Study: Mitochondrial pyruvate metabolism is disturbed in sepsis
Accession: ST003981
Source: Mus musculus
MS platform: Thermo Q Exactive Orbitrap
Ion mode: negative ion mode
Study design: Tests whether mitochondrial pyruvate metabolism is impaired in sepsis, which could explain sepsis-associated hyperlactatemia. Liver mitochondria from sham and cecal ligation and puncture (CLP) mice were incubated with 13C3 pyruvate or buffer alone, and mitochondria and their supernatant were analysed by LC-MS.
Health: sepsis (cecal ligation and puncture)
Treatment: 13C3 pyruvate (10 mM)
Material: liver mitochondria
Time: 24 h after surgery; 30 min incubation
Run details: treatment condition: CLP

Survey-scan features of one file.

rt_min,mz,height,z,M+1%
23.06,237.124,6.6e5,-,-
23.07,511.339,8.1e5,-,-
23.07,299.185,4.8e5,-,-
23.07,173.118,4.0e5,-,-
23.07,525.318,3.4e5,-,-
23.07,483.271,3.3e5,-,-
23.09,439.280,4.3e6,1,26
23.09,469.291,2.3e6,1,27
23.09,226.149,7.0e5,-,-
23.09,226.134,5.5e5,-,-
23.09,513.318,4.2e5,-,-
23.09,555.329,3.7e5,-,-
23.09,171.122,3.6e5,-,-
23.09,353.243,3.3e5,-,-
23.09,117.925,3.2e5,-,-
23.10,461.262,5.1e5,-,-
23.10,406.207,3.8e5,-,-
23.10,441.333,3.3e5,-,-
23.11,226.150,2.2e6,-,-
23.12,415.244,4.7e5,-,-
23.12,326.068,4.6e5,-,-
23.12,499.302,3.4e5,-,-
23.12,436.317,3.1e5,-,-
23.13,226.140,2.2e6,-,-
23.13,512.334,6.0e5,-,-
23.13,467.276,5.4e5,-,-
23.13,212.136,5.0e5,-,-
23.13,281.222,4.4e5,-,-
23.13,374.180,3.2e5,-,-
23.14,238.144,3.6e6,-,-
23.14,455.312,1.9e6,1,28
23.14,497.323,5.6e5,-,-
23.14,388.196,4.9e5,-,-
23.15,454.299,2.5e6,1,16
23.15,322.131,1.6e6,-,-
23.15,241.108,6.3e5,-,-
23.15,284.102,4.5e5,-,-
23.15,485.286,3.8e5,-,-
23.15,252.087,3.2e5,-,-
23.15,308.146,2.0e6,-,-
23.15,209.105,1.1e6,-,-
23.15,385.269,3.8e5,-,-
23.16,436.218,3.2e6,1,17
23.16,298.165,1.7e6,1,16
23.16,220.134,8.0e5,-,-
23.16,165.056,7.6e5,-,-
23.16,194.082,5.3e5,-,-
23.16,248.165,3.8e5,-,-
23.16,483.307,3.8e5,-,-
23.16,342.154,3.6e5,-,-
23.16,509.323,3.5e5,-,-
23.17,227.142,1.6e6,-,-
23.17,286.128,8.9e5,-,-
23.17,386.253,4.2e5,-,-
23.17,471.307,3.8e5,-,-
23.18,453.296,8.7e6,-,-
23.18,525.354,1.0e6,1,31
23.18,475.278,9.1e5,-,-
23.18,450.234,3.6e5,-,-
23.19,481.291,1.2e6,-,-
23.19,328.248,1.0e6,-,-
23.19,226.155,4.0e5,-,-
23.19,195.102,3.9e5,-,-
23.19,336.147,3.7e5,-,-
23.19,439.317,3.6e5,-,-
23.20,226.138,2.5e6,-,-
23.20,580.433,6.2e5,1,36
23.20,226.153,5.6e5,-,-
23.20,271.165,5.0e5,-,-
23.21,450.296,5.5e5,-,-
23.21,262.121,5.4e5,-,-
23.22,223.145,5.4e6,1,14
23.22,507.344,1.8e6,1,37
23.22,437.222,4.7e5,-,-
23.22,493.328,4.6e5,-,-
23.22,256.146,3.9e5,-,-
23.22,482.295,3.8e5,-,-
23.22,465.297,3.4e5,-,-
23.23,353.279,8.6e6,-,-
23.23,179.108,3.4e5,-,-
23.24,270.243,6.3e6,1,18
23.24,99.009,9.4e5,-,-
23.24,172.134,4.8e5,-,-
23.25,509.287,3.3e5,-,-
23.26,354.282,1.8e6,-,-
23.28,201.113,1.8e6,-,-
23.28,244.118,1.7e6,1,12
23.28,261.153,1.5e6,-,-
23.28,262.180,9.2e5,-,-
23.28,225.100,7.3e5,-,-
23.28,325.175,7.3e5,-,-
23.29,315.118,7.4e5,-,-
23.29,539.334,5.7e5,-,-
23.29,215.092,3.4e5,-,-
23.30,282.134,3.8e6,-,-
23.30,354.063,1.2e6,-,-
23.30,100.926,3.7e5,-,-
23.30,164.084,3.2e5,-,-
23.35,226.150,1.2e6,-,-
23.37,301.212,1.5e6,1,17
23.37,372.201,1.0e6,-,-
23.37,271.154,1.0e6,-,-
23.37,283.137,6.0e5,-,-
23.37,348.156,3.4e5,-,-
23.37,316.139,3.1e5,-,-
23.38,224.092,1.4e6,-,-
23.38,115.921,7.1e5,-,-
23.39,241.192,9.5e5,-,-
23.41,313.184,3.4e5,-,-
23.41,373.233,3.2e5,-,-
23.42,100.077,4.8e5,-,-
23.43,314.196,2.4e6,-,-
23.43,198.088,7.1e5,-,-
23.44,210.113,6.3e6,1,11
23.44,338.268,3.8e5,-,-
23.45,180.103,2.3e6,-,-
23.45,258.170,1.1e6,-,-
23.45,185.118,7.6e5,-,-
23.46,139.076,5.6e6,1,7
23.46,244.155,5.3e6,-,-
23.46,300.144,1.1e6,-,-
23.46,315.199,4.6e5,-,-
23.48,314.160,1.3e6,-,-
23.50,379.295,1.2e6,-,-
23.50,245.158,6.4e5,-,-
23.51,212.137,2.8e6,-,-
23.51,334.177,3.5e5,-,-
23.54,282.206,1.4e6,-,-
23.55,215.128,4.5e6,1,12
23.55,137.061,3.8e5,-,-
23.56,342.227,1.0e6,-,-
23.56,99.009,9.3e5,-,-
23.57,221.129,4.1e5,-,-
23.59,343.258,2.7e6,1,20
23.59,251.116,8.5e5,-,-
23.60,339.300,1.4e6,-,-
23.60,283.238,8.9e5,-,-
23.60,254.158,5.1e5,-,-
23.60,324.144,3.2e5,-,-
23.61,166.051,3.2e5,-,-
23.61,319.214,3.2e5,-,-
23.63,332.162,5.1e5,-,-
23.64,199.097,8.7e5,-,-
23.64,264.136,4.0e5,-,-
23.65,206.118,3.3e6,1,14
23.65,196.098,2.2e6,-,-
23.65,127.113,1.8e6,-,-
23.65,169.051,4.9e5,-,-
23.66,99.009,9.8e5,-,-
23.67,329.207,6.2e5,-,-
23.67,323.196,3.5e5,-,-
23.67,356.169,3.3e5,-,-
23.67,271.129,3.1e5,-,-
23.70,238.108,1.1e6,-,-
23.70,273.181,4.0e5,-,-
23.70,313.248,3.8e5,-,-
23.71,212.165,8.6e6,-,-
23.75,213.169,1.2e6,-,-
23.75,343.185,8.7e5,-,-
23.75,358.185,3.4e5,-,-
23.76,181.123,4.3e5,-,-
23.76,292.154,3.8e5,-,-
23.76,265.131,3.7e5,-,-
23.77,168.139,1.1e6,-,-
23.77,99.009,9.8e5,-,-
23.77,295.201,7.8e5,-,-
23.77,252.087,6.2e5,-,-
23.77,226.150,3.6e5,-,-
23.77,155.108,3.1e5,-,-
23.78,341.214,3.0e6,-,-
23.78,220.097,2.3e6,-,-
23.78,224.165,1.5e6,1,14
23.78,411.322,1.2e6,-,-
23.78,208.098,9.3e5,-,-
23.78,316.167,9.1e5,-,-
23.78,284.113,4.4e5,-,-
23.78,355.222,4.4e5,-,-
23.79,344.169,4.3e5,-,-
23.80,357.274,3.6e5,-,-
23.80,339.227,3.3e5,-,-
23.81,327.227,3.3e5,-,-
23.83,184.098,2.4e6,1,10
23.83,322.164,3.8e5,-,-
23.84,270.134,7.0e6,1,14
23.84,253.155,3.4e6,-,-
23.84,207.150,3.0e6,1,13
23.84,129.092,1.9e6,-,-
23.84,264.123,1.7e6,1,17
23.84,223.082,1.4e6,-,-
23.84,274.129,1.3e6,-,-
23.84,108.996,1.2e6,-,-
23.84,229.144,6.9e5,-,-
23.84,375.277,5.6e5,-,-
23.84,302.260,3.3e5,-,-
23.85,209.067,4.0e6,-,-
23.85,268.191,2.0e6,-,-
23.85,270.087,1.6e6,-,-
23.85,241.163,1.6e6,-,-
23.85,287.197,8.2e5,-,-
23.85,210.066,4.3e5,-,-
23.85,223.153,4.2e5,-,-
23.85,211.097,3.3e5,-,-
23.85,245.139,3.3e5,-,-
23.85,467.312,4.9e5,-,-
23.85,343.222,3.9e5,-,-
23.85,510.328,3.5e5,-,-
23.87,300.180,9.4e6,-,-
23.87,213.113,7.6e6,1,11
23.87,399.322,4.7e6,1,25
23.87,123.082,1.4e6,-,-
23.87,169.123,1.1e6,-,-
23.87,276.136,6.5e5,-,-
23.87,225.113,6.2e5,-,-
23.87,385.305,3.2e5,-,-
23.88,222.149,2.8e6,-,-
23.89,260.149,6.0e6,1,14
23.89,242.146,4.7e5,-,-
23.90,359.253,3.7e5,-,-
23.91,285.254,6.9e5,-,-
23.92,242.175,8.4e6,1,15
23.92,301.184,1.5e6,-,-
23.92,314.215,5.5e5,-,-
23.93,242.131,1.4e6,-,-
23.95,313.212,2.8e6,-,-
23.95,216.132,3.9e5,-,-
23.96,242.132,2.2e6,-,-
23.96,327.264,1.2e6,1,22
23.96,206.155,3.7e5,-,-
23.96,299.204,3.2e5,-,-
23.98,242.145,1.7e6,-,-
23.98,264.123,8.0e5,-,-
23.99,196.134,6.1e6,1,14
23.99,242.133,3.1e6,-,-
23.99,224.092,2.7e6,-,-
23.99,582.449,6.5e5,-,-
23.99,283.173,5.3e5,-,-
23.99,239.148,5.2e5,-,-
23.99,241.155,4.9e5,-,-
23.99,97.066,4.8e5,-,-
24.00,483.307,1.9e6,1,31
24.00,471.307,8.6e5,-,-
24.00,278.115,6.4e5,-,-
24.00,370.185,4.1e5,-,-
24.00,343.063,3.7e5,-,-
24.01,242.146,2.9e6,-,-
24.01,242.149,8.5e5,-,-
24.01,507.269,7.5e5,-,-
24.01,242.128,4.9e5,-,-
24.01,404.191,3.4e5,-,-
24.02,452.213,3.4e6,1,17
24.02,483.271,7.0e5,-,-
24.02,497.286,4.4e5,-,-
24.03,338.126,5.1e5,-,-
24.03,596.428,4.1e5,-,-
24.03,275.205,3.7e5,-,-
24.03,304.175,3.6e5,-,-
24.03,316.138,3.4e5,-,-
24.03,487.302,3.4e5,-,-
24.03,243.170,3.2e5,-,-
24.04,342.063,5.2e6,1,11
24.04,198.150,2.2e6,-,-
24.04,140.108,1.6e6,-,-
24.04,272.149,1.5e6,-,-
24.04,114.092,1.5e6,-,-
24.04,243.136,1.5e6,-,-
24.04,557.345,9.6e5,-,-
24.04,192.139,9.6e5,-,-
24.04,299.233,7.4e5,-,-
24.04,253.191,7.3e5,-,-
24.04,152.144,5.1e5,-,-
24.04,243.149,3.4e5,-,-
24.04,211.064,3.3e5,-,-
24.04,515.297,3.2e5,-,-
24.04,110.025,3.1e5,-,-
24.05,324.141,1.7e6,-,-
24.05,305.134,8.1e5,-,-
24.05,487.292,7.7e5,-,-
24.05,555.329,4.3e5,-,-
24.05,269.194,3.9e5,-,-
24.05,570.413,3.3e5,-,-
24.05,340.115,3.2e5,-,-
24.06,225.096,3.4e5,-,-
24.07,244.143,3.1e6,-,-
24.07,242.134,2.6e6,-,-
24.07,354.190,1.3e6,-,-
24.07,274.201,2.1e6,-,-
24.07,355.258,1.7e6,1,24
24.07,537.318,1.5e6,1,33
24.07,242.179,3.3e5,-,-
24.08,525.318,4.5e5,-,-
24.08,380.246,3.3e5,-,-
24.09,513.354,1.2e6,1,25
24.09,264.123,7.1e5,-,-
24.09,501.281,4.2e5,-,-
24.09,355.193,3.2e5,-,-
24.10,251.131,5.9e5,-,-
24.10,413.301,4.1e5,-,-
24.10,340.068,3.2e5,-,-
24.11,415.316,3.6e5,-,-
24.11,494.333,3.2e5,-,-
24.11,134.025,3.2e5,-,-
24.12,242.147,1.7e6,-,-
24.12,247.154,3.9e5,-,-
24.12,167.071,3.6e5,-,-
24.14,295.173,2.8e6,-,-
24.14,270.206,1.8e6,-,-
24.14,98.061,3.7e5,-,-
24.15,330.146,3.6e5,-,-
24.16,73.029,4.7e6,-,-
24.16,199.109,3.4e5,-,-
24.17,330.227,1.9e6,1,18
24.17,271.084,1.1e6,-,-
24.18,527.334,6.3e5,-,-
24.18,271.210,3.2e5,-,-
24.18,524.334,3.2e5,-,-
24.19,242.152,3.1e5,-,-
24.20,303.199,3.3e5,-,-
24.21,281.186,1.4e6,-,-
24.21,324.191,6.2e5,-,-
24.22,199.134,1.1e6,-,-
24.22,541.349,9.8e5,-,-
24.22,271.173,6.6e5,-,-
24.23,497.359,1.0e6,1,36
24.24,521.323,1.4e6,-,-
24.25,100.926,3.6e5,-,-
24.25,160.893,3.2e5,-,-
24.26,469.291,1.0e7,1,27
24.26,491.273,1.2e6,-,-
24.26,437.222,1.1e6,-,-
24.26,201.077,4.2e5,-,-
24.26,174.019,3.2e5,-,-
24.26,298.184,3.1e5,-,-
24.27,467.312,1.5e6,1,25
24.27,438.215,5.2e5,-,-
24.27,580.433,4.5e5,-,-
24.27,481.291,4.0e5,-,-
24.27,470.331,3.5e5,-,-
24.28,326.159,8.9e5,-,-
24.28,297.180,1.8e6,-,-
24.28,309.150,7.5e5,-,-
24.28,453.310,6.7e5,-,-
24.28,570.340,4.2e5,-,-
24.28,513.318,3.5e5,-,-
24.29,128.108,4.8e6,-,-
24.29,322.131,1.5e6,-,-
24.29,455.311,1.3e6,1,29
24.29,453.279,6.2e5,-,-
24.29,467.276,4.5e5,-,-
24.29,133.924,4.4e5,-,-
24.29,88.988,3.5e5,-,-
24.29,725.415,3.5e5,-,-
24.29,441.332,3.1e5,-,-
24.30,436.218,7.5e6,1,16
24.30,508.339,9.1e5,-,-
24.30,497.323,6.7e5,-,-
24.30,342.154,4.8e5,-,-
24.30,346.102,3.2e5,-,-
24.31,469.328,1.2e6,-,-
24.31,450.234,5.4e5,-,-
24.31,522.391,3.5e5,-,-
24.31,492.277,3.5e5,-,-
24.31,285.189,3.1e5,-,-
24.32,475.278,9.5e6,1,27
24.32,270.170,3.5e6,-,-
24.32,227.142,3.4e6,1,13
24.32,284.149,2.0e6,-,-
24.32,406.207,1.1e6,-,-
24.32,388.196,8.8e5,-,-
24.32,284.102,7.6e5,-,-
24.32,553.313,6.3e5,-,-
24.32,264.118,5.3e5,-,-
24.32,372.033,5.2e5,-,-
24.32,653.494,5.0e5,-,-
24.32,524.370,4.7e5,-,-
24.32,439.280,3.6e5,-,-
24.32,380.076,3.3e5,-,-
24.32,542.353,3.1e5,-,-
24.33,507.344,1.1e6,-,-
24.33,495.343,7.7e5,-,-
24.33,226.180,7.1e5,-,-
24.33,493.328,6.8e5,-,-
24.33,524.342,4.9e5,-,-
24.33,129.111,4.4e5,-,-
24.33,465.297,3.5e5,-,-
24.34,326.068,2.1e6,-,-
24.34,262.121,1.5e6,-,-
24.34,226.054,1.1e6,-,-
24.34,724.412,7.1e5,-,-
24.34,522.327,4.6e5,-,-
24.34,102.932,3.5e5,-,-
24.34,586.335,3.3e5,-,-
24.34,415.244,3.3e5,-,-
24.35,226.151,4.5e6,1,7
24.35,226.153,1.7e6,1,18
24.35,401.264,4.2e5,-,-
24.35,429.260,4.1e5,-,-
24.35,528.329,3.6e5,-,-
24.36,308.146,5.0e6,-,-
24.36,128.108,4.3e6,-,-
24.36,227.142,3.2e6,-,-
